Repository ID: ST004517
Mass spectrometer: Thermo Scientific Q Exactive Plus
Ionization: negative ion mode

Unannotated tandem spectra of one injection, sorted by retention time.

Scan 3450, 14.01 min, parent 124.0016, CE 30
54.882 46
57.629 37
63.046 45
68.059 96
68.062 100
97.438 70
97.443 55

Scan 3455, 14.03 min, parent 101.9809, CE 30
51.967 55
58.834 50
68.247 79
68.253 100
82.673 63
84.352 64
87.166 63
97.441 73

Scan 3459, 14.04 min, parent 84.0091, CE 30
50.189 45
57.298 55
60.260 67
70.491 64
84.009 100

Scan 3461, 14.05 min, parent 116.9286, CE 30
68.508 100
68.512 74
78.045 41
97.437 79
97.442 71

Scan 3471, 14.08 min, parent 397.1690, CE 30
99.926 33
100.933 5
115.921 28
116.928 78
117.929 3
353.180 2
379.159 4
397.168 100

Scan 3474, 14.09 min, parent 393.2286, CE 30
121.029 23
124.007 50
125.010 6
126.003 3
166.018 9
167.022 4
325.181 3
349.239 5
393.233 100

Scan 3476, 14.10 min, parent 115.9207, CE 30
56.164 80
62.062 100
90.401 78

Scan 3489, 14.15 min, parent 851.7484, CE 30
67.974 5
71.034 6
129.108 6
322.842 6
772.670 13
805.716 57
806.718 25
851.747 100

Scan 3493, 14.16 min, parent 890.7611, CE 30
84.009 100
805.716 6

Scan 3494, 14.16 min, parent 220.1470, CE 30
69.965 1
84.991 3
122.997 1
205.123 5
220.147 100

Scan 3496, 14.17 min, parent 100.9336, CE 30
61.554 85
89.551 82
91.696 83
94.992 100

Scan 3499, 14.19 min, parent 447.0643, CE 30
208.976 13
225.008 100
226.008 7
243.018 15
